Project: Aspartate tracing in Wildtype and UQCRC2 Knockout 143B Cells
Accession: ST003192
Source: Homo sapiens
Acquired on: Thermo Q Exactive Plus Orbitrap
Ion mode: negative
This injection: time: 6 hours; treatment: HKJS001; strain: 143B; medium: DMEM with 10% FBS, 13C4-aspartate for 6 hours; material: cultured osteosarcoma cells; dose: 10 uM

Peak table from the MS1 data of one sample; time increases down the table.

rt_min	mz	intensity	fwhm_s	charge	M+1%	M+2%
11.48	147.029	4.4e4	34	-	-	-
11.48	164.107	2.3e4	7	-	-	-
11.51	157.129	6.4e4	10	-	-	-
11.51	136.039	3.9e4	57	-	-	-
11.51	152.070	2.8e4	44	-	-	-
11.51	134.959	2.6e4	13	-	-	-
11.53	143.034	4.0e4	29	-	-	-
11.53	131.081	3.7e4	20	-	-	-
11.53	191.106	3.1e4	13	-	-	-
11.54	286.068	2.3e4	16	-	-	-
11.56	145.051	1.8e5	4	-	-	-
11.56	83.024	1.8e5	7	-	-	-
11.56	148.050	1.3e5	7	-	-	-
11.56	122.035	1.3e5	6	-	-	-
11.56	121.051	1.1e5	20	-	-	-
11.56	133.051	8.5e4	6	-	-	-
11.56	162.066	7.0e4	12	-	-	-
11.56	144.055	5.5e4	9	-	-	-
11.56	175.061	5.4e4	6	-	-	-
11.56	304.078	4.0e4	14	-	-	-
11.56	99.018	3.9e4	16	-	-	-
11.56	156.102	3.0e4	57	-	-	-
11.56	214.188	2.3e4	9	-	-	-
11.58	125.899	6.9e4	12	-	-	-
11.58	157.115	6.7e4	31	-	-	-
11.58	97.064	2.5e4	20	-	-	-
11.58	113.034	2.4e4	12	-	-	-
11.58	130.058	2.4e4	9	-	-	-
11.61	123.901	2.0e5	67	-	-	-
11.61	131.034	9.3e4	48	-	-	-
11.61	105.934	8.6e4	121	-	-	-
11.61	198.904	2.7e4	19	-	-	-
11.61	156.894	2.5e4	13	-	-	-
11.61	166.086	2.4e4	10	-	-	-
11.61	72.008	2.3e4	7	-	-	-
11.61	156.138	2.3e4	10	-	-	-
11.61	177.091	2.3e4	15	-	-	-
11.61	231.014	3.3e4	15	-	-	-
11.63	118.040	7.9e4	32	-	-	-
11.63	198.077	3.3e4	15	-	-	-
